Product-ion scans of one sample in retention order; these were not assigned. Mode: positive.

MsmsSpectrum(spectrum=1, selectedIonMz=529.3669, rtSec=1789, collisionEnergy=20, m_z=np.array([45.033, 315.174, 45.974, 49.979, 158.879, 187.924, 232.815, 269.207, 297.821, 298.125, 355.393, 366.837, 506.511, 508.076]), height=np.array([999, 812, 187, 187, 187, 187, 187, 187, 187, 187, 187, 187, 187, 187]))

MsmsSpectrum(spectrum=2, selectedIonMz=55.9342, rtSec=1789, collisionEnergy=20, m_z=np.array([55.933, 41.970, 45.389]), height=np.array([999, 70, 70]))

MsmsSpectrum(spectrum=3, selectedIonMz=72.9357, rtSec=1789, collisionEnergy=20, m_z=np.array([55.934, 43.902, 53.782, 68.699]), height=np.array([999, 108, 108, 108]))

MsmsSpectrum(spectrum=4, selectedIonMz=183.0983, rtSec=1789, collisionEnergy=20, m_z=np.array([78.948, 97.102, 124.999, 166.136, 180.231]), height=np.array([999, 999, 999, 999, 999]))

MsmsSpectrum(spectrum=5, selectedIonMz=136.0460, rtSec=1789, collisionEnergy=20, m_z=np.array([40.806, 45.370, 64.017, 67.862, 92.001, 110.945]), height=np.array([999, 999, 999, 999, 999, 999]))

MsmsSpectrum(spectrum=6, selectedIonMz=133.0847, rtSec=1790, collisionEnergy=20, m_z=np.array([45.033, 45.948, 47.106, 49.697, 60.440, 89.131, 120.409]), height=np.array([999, 204, 204, 204, 204, 204, 204]))

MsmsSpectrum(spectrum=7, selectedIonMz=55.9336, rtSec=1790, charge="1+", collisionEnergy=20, m_z=np.array([55.933]), height=np.array([999]))

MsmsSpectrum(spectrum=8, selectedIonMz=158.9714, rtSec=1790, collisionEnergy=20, m_z=np.array([56.941, 40.233, 41.777, 45.436, 58.504, 79.754, 93.554, 101.411, 102.312, 146.510, 151.734]), height=np.array([999, 94, 94, 94, 94, 94, 94, 94, 94, 94, 94]))

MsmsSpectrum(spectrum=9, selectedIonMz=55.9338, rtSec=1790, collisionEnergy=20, m_z=np.array([55.934, 41.439, 42.101, 52.442]), height=np.array([999, 120, 120, 120]))

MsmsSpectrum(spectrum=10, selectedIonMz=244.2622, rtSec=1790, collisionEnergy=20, m_z=np.array([72.081, 45.068, 84.792, 92.741, 100.287, 111.674, 121.790, 127.407, 136.658, 176.653, 187.382]), height=np.array([999, 140, 140, 140, 140, 140, 140, 140, 140, 140, 140]))

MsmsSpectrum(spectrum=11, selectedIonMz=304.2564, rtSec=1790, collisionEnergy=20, m_z=np.array([107.949, 226.895, 257.295, 88.950, 40.904, 43.917, 118.982, 180.214]), height=np.array([999, 737, 590, 540, 147, 147, 147, 147]))

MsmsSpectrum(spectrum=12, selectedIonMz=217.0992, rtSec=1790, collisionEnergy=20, m_z=np.array([58.063, 55.936, 156.961, 56.942, 209.173]), height=np.array([999, 671, 624, 562, 140]))

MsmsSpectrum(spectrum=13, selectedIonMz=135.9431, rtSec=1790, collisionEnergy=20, m_z=np.array([43.983, 51.621, 59.312, 92.838, 99.067]), height=np.array([999, 170, 170, 170, 170]))

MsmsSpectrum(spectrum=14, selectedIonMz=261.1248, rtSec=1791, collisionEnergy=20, m_z=np.array([132.004, 155.986, 116.946, 261.127, 73.946, 100.121, 116.958, 144.994, 170.114, 191.057]), height=np.array([999, 833, 761, 500, 214, 214, 214, 214, 214, 214]))

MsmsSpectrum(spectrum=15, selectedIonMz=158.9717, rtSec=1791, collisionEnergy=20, m_z=np.array([56.941, 56.964, 55.931, 69.965, 141.011]), height=np.array([999, 552, 224, 134, 134]))

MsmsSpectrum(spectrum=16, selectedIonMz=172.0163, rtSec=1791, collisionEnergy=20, m_z=np.array([40.435, 42.641, 52.326, 52.415, 56.859, 57.590, 69.001, 79.734, 90.506, 103.141, 103.844, 112.277, 112.608]), height=np.array([999, 999, 999, 999, 999, 999, 999, 999, 999, 999, 999, 999, 999]))

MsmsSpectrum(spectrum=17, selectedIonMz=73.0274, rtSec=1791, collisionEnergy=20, m_z=np.array([55.933, 60.842, 71.204]), height=np.array([999, 272, 272]))

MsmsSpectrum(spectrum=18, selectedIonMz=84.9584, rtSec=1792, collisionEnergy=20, m_z=np.array([49.881, 79.590]), height=np.array([999, 999]))

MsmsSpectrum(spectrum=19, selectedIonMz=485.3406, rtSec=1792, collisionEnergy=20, m_z=np.array([45.034, 58.072, 177.111, 166.100, 133.082, 292.231, 310.150, 254.889, 216.816, 89.057, 61.974, 67.057, 87.867, 90.901, 96.954, 102.118, 136.109, 147.059, 151.943, 152.828, 158.115, 244.921, 261.729, 330.728, 371.282, 372.761, 407.320, 408.837, 482.861]), height=np.array([999, 702, 688, 675, 621, 419, 419, 364, 351, 270, 122, 122, 122, 122, 122, 122, 122, 122, 122, 122, 122, 122, 122, 122, 122, 122, 122, 122, 122]))

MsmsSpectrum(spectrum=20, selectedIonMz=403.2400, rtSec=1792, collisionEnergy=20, m_z=np.array([403.238, 216.863, 311.793, 283.265, 71.930, 109.985, 115.958, 130.089, 145.174, 162.794, 237.830, 256.910, 288.009, 312.310, 364.337]), height=np.array([999, 672, 491, 442, 147, 147, 147, 147, 147, 147, 147, 147, 147, 147, 147]))

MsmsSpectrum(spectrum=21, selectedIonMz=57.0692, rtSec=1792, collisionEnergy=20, m_z=np.array([50.471]), height=np.array([999]))

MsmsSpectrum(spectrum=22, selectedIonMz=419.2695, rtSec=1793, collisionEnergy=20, m_z=np.array([419.271, 289.968, 377.258, 341.028, 157.906, 202.955, 261.994, 285.263, 369.824]), height=np.array([999, 410, 329, 246, 123, 123, 123, 123, 123]))

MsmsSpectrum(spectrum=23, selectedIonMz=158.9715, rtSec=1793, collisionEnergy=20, m_z=np.array([55.933, 59.049, 70.956, 108.957, 56.942, 57.941, 102.109]), height=np.array([999, 646, 529, 455, 441, 132, 132]))

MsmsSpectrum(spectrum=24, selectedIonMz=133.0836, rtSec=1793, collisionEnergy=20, m_z=np.array([73.179, 73.730, 74.920, 85.618, 89.465]), height=np.array([999, 999, 999, 999, 999]))

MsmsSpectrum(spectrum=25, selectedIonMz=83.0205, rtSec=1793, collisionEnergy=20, m_z=np.array([41.004, 57.703, 80.305]), height=np.array([999, 164, 164]))

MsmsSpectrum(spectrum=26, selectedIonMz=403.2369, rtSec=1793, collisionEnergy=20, m_z=np.array([403.236, 382.918, 126.161, 186.016, 246.851, 311.072, 311.671, 321.808, 376.827]), height=np.array([999, 437, 187, 187, 187, 187, 187, 187, 187]))

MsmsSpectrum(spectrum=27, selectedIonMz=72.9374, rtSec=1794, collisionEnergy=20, m_z=np.array([42.457, 46.153, 67.592]), height=np.array([999, 999, 999]))

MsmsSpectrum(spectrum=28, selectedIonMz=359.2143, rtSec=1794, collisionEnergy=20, m_z=np.array([182.867, 207.205, 297.255, 131.906, 96.023, 134.941, 142.959, 220.026, 240.226, 252.843, 256.809, 263.849]), height=np.array([999, 949, 799, 649, 225, 225, 225, 225, 225, 225, 225, 225]))

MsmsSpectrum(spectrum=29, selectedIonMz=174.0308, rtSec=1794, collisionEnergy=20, m_z=np.array([44.994, 114.957, 55.933, 87.102, 159.018]), height=np.array([999, 960, 255, 176, 176]))

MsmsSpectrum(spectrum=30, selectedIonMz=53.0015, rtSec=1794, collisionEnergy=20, m_z=np.array([43.234, 43.385]), height=np.array([999, 999]))

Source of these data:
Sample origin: Homo sapiens
Instrument: Bruker TIMS tof MS
Preparation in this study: Urine centrifuged, passed through 10 kDa FASP membrane (filtrate and residue collected) or left untreated, water-diluted; reversed-phase C18 LC, Bruker timsTOF/QTOF, positive mode, auto-MS/MS.
This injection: extract: FASP filtrate; material: urine; factor: Metabolite peak Area; sample source: Urine; chromatography: Reversed phase; Bruker Intensity Solo 1.8 C18-2 (2.1 × 100 mm 1.8 μm 90 Å)
Dataset: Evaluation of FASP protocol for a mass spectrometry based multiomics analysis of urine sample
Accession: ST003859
